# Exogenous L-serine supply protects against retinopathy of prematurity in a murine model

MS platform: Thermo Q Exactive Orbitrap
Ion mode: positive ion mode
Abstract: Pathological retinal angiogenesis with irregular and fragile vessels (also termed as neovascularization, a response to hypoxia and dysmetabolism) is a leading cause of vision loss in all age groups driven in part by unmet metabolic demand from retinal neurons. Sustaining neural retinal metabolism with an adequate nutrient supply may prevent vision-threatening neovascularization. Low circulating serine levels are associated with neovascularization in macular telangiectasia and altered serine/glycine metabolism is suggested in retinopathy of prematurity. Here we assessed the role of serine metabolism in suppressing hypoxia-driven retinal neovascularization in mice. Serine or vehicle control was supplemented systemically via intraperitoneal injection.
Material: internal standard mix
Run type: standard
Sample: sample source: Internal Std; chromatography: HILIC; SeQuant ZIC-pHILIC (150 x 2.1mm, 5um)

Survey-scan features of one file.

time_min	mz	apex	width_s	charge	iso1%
1.29	316.978	1.8e4	156	-	-
1.29	202.179	1.1e4	161	-	-
1.29	304.175	6.1e3	15	-	-
1.31	247.166	7.6e3	80	-	-
1.34	235.060	1.7e4	159	-	-
1.34	170.153	9.7e3	161	-	-
1.34	191.073	6.3e3	25	-	-
1.36	205.108	6.9e3	8	-	-
1.36	177.113	6.6e3	21	-	-
1.36	242.283	6.4e3	9	-	-
1.36	68.050	6.4e3	20	-	-
1.38	78.368	6.6e3	43	-	-
1.43	85.051	8.8e3	23	-	-
1.43	234.911	7.6e3	8	-	-
1.43	75.064	6.4e3	51	-	-
1.45	138.077	1.1e4	20	-	-
1.45	108.081	6.6e3	31	-	-
1.47	105.954	5.5e4	26	-	-
1.47	118.032	6.6e3	83	-	-
1.50	114.113	8.1e3	142	-	-
1.50	244.190	6.1e3	32	-	-
1.54	169.108	5.8e4	6	-	-
1.54	86.072	5.7e4	6	-	-
1.54	171.087	5.2e4	6	-	-
1.54	132.077	5.2e4	8	-	-
1.54	181.108	5.1e4	6	-	-
1.54	99.092	5.0e4	6	-	-
1.54	115.050	5.0e4	6	-	-
1.54	138.102	4.6e4	6	-	-
1.54	143.081	4.6e4	6	-	-
1.54	100.040	4.6e4	6	-	-
1.54	118.061	4.5e4	7	-	-
1.54	197.103	4.3e4	6	-	-
1.54	96.056	4.2e4	6	-	-
1.54	183.087	4.1e4	6	-	-
1.54	193.108	4.0e4	10	-	-
1.54	168.113	3.9e4	10	-	-
1.54	127.050	3.8e4	10	-	-
1.54	165.077	3.8e4	10	-	-
1.54	185.103	3.8e4	6	-	-
1.54	184.107	3.7e4	6	-	-
1.54	129.102	3.5e4	6	-	-
1.54	113.082	3.5e4	7	-	-
1.54	114.055	3.4e4	6	-	-
1.54	124.050	3.4e4	10	-	-
1.54	172.071	3.3e4	11	-	-
1.54	168.076	3.3e4	6	-	-
1.54	160.071	3.3e4	10	-	-
1.54	139.086	3.2e4	6	-	-
1.54	150.102	3.1e4	6	-	-
1.54	133.061	3.1e4	8	-	-
1.54	139.061	3.1e4	10	-	-
1.54	182.103	3.0e4	11	-	-
1.54	164.093	3.0e4	6	-	-
1.54	194.103	2.9e4	8	-	-
1.54	182.092	2.8e4	7	-	-
1.54	129.077	2.7e4	6	-	-
1.54	157.072	2.7e4	7	-	-
1.54	127.061	2.7e4	10	-	-
1.54	209.103	2.5e4	7	-	-
1.54	164.081	2.5e4	10	-	-
1.54	155.081	2.4e4	6	-	-
1.54	186.087	2.4e4	7	-	-
1.54	174.087	2.4e4	7	-	-
1.54	178.108	2.3e4	8	-	-
1.54	154.061	2.2e4	10	-	-
1.54	159.076	2.1e4	8	-	-
1.54	180.087	2.0e4	10	-	-
1.54	181.071	1.9e4	12	-	-
1.54	220.119	1.8e4	7	-	-
1.54	206.103	1.6e4	8	-	-
1.54	224.113	1.6e4	11	-	-
1.54	178.097	1.6e4	8	-	-
1.54	159.112	1.6e4	160	-	-
1.54	71.061	1.4e4	16	-	-
1.54	177.077	1.4e4	10	-	-
1.54	196.107	1.4e4	7	-	-
1.54	157.060	1.1e4	8	-	-
1.54	202.108	1.1e4	85	-	-
1.54	207.087	1.0e4	15	-	-
1.54	111.080	9.9e3	32	-	-
1.54	171.076	8.8e3	11	-	-
1.54	166.072	8.7e3	23	-	-
1.54	194.092	8.5e3	23	-	-
1.54	180.076	8.0e3	16	-	-
1.54	125.107	7.4e3	14	-	-
1.54	208.107	6.8e3	24	-	-
1.57	84.758	6.9e3	34	-	-
1.59	83.086	6.7e3	78	-	-
1.61	433.330	8.0e3	35	-	-
1.61	236.909	6.3e3	101	-	-
1.66	145.013	3.9e4	30	-	-
1.70	147.012	1.6e4	36	-	-
1.70	224.987	1.3e4	156	-	-
1.70	200.127	7.3e3	29	-	-
1.70	225.195	6.4e3	65	-	-
1.72	368.424	7.8e3	20	-	-
1.72	209.153	7.2e3	62	-	-
1.74	106.053	9.5e3	156	-	-
1.74	247.166	7.4e3	74	-	-
1.74	214.252	6.6e3	29	-	-
1.76	591.495	6.8e3	10	-	-
1.76	274.273	6.7e3	25	-	-
1.76	231.046	6.5e3	24	-	-
1.79	105.954	6.0e4	14	-	-
1.83	145.014	3.5e4	9	-	-
1.83	74.108	1.1e4	20	-	-
1.83	379.237	9.6e3	104	-	-
1.83	421.334	6.7e3	21	-	-
1.85	128.953	7.8e3	25	-	-
1.87	144.950	3.7e4	34	-	-
1.87	74.085	1.2e4	64	-	-
1.90	212.896	8.3e3	146	-	-
1.90	135.101	7.7e3	14	-	-
1.90	172.133	6.6e3	24	-	-
1.90	586.539	6.4e3	9	-	-
1.90	220.990	6.1e3	10	-	-
1.92	111.081	7.2e3	24	-	-
1.96	203.138	7.6e3	53	-	-
1.96	199.985	7.4e3	110	-	-
1.96	124.076	7.2e3	18	-	-
1.98	78.368	6.7e3	21	-	-
2.00	420.951	7.1e3	107	-	-
2.00	207.158	6.8e3	26	-	-
2.03	151.011	8.2e3	94	-	-
2.03	244.190	7.2e3	44	-	-
2.03	304.247	6.5e3	25	-	-
2.05	235.168	9.2e3	110	-	-
2.05	399.346	7.6e3	37	-	-
2.05	252.996	6.4e3	17	-	-
2.07	132.964	2.3e4	136	-	-
2.07	191.073	6.5e3	25	-	-
2.09	73.040	1.8e4	8	-	-
2.09	119.082	1.4e4	10	-	-
2.09	76.040	6.5e3	22	-	-
2.09	73.065	6.5e3	38	-	-
2.11	89.071	6.0e4	8	-	-
2.11	91.051	5.4e4	7	-	-
2.11	103.050	5.1e4	7	-	-
2.11	89.035	4.4e4	7	-	-
2.11	133.061	2.0e4	9	-	-
2.11	118.061	1.9e4	7	-	-
2.11	132.077	1.7e4	13	-	-
2.11	252.108	1.5e4	160	-	-
2.11	71.061	7.6e3	21	-	-
2.11	228.195	6.9e3	26	-	-
2.11	251.046	6.8e3	50	-	-
2.11	127.075	6.6e3	42	-	-
2.14	169.108	6.0e4	5	-	-
2.14	126.102	6.0e4	5	-	-
2.14	165.113	5.8e4	147	-	-
2.14	129.066	5.8e4	7	-	-
2.14	96.056	5.8e4	7	-	-
2.14	116.082	5.7e4	7	-	-
2.14	193.108	5.6e4	5	-	-
2.14	141.066	5.2e4	7	-	-
2.14	150.102	5.1e4	5	-	-
2.14	144.076	5.1e4	7	-	-
2.14	168.113	5.0e4	5	-	-
2.14	134.071	5.0e4	5	-	-
2.14	103.087	4.6e4	8	-	-
2.14	139.061	4.6e4	5	-	-
2.14	148.086	4.5e4	5	-	-
2.14	183.087	4.4e4	8	-	-
2.14	158.092	4.4e4	7	-	-
2.14	197.103	4.4e4	8	-	-
2.14	164.093	4.3e4	5	-	-
2.14	195.087	4.3e4	8	-	-
2.14	194.103	4.2e4	7	-	-
2.14	127.050	4.2e4	7	-	-
2.14	171.087	4.2e4	8	-	-
2.14	206.103	4.1e4	8	-	-
2.14	185.103	3.9e4	8	-	-
2.14	135.066	3.9e4	5	-	-
2.14	113.082	3.8e4	8	-	-
2.14	187.003	3.8e4	7	-	-
2.14	127.061	3.7e4	8	-	-
2.14	139.086	3.6e4	5	-	-
2.14	175.097	3.6e4	5	-	-
2.14	143.081	3.6e4	7	-	-
2.14	184.107	3.6e4	5	-	-
2.14	164.081	3.5e4	5	-	-
2.14	169.072	3.5e4	8	-	-
2.14	191.092	3.5e4	5	-	-
2.14	168.076	3.4e4	7	-	-
2.14	115.050	3.4e4	8	-	-
2.14	145.097	3.4e4	8	-	-
2.14	150.066	3.4e4	7	-	-
2.14	99.092	3.4e4	7	-	-
2.14	178.108	3.4e4	7	-	-
2.14	209.103	3.3e4	8	-	-
2.14	182.092	3.3e4	7	-	-
2.14	107.061	3.2e4	9	-	-
2.14	146.092	3.2e4	8	-	-
2.14	130.097	3.2e4	8	-	-
2.14	176.093	3.2e4	7	-	-
2.14	177.113	3.2e4	9	-	-
2.14	180.087	3.2e4	8	-	-
2.14	155.081	3.1e4	7	-	-
2.14	154.061	2.9e4	7	-	-
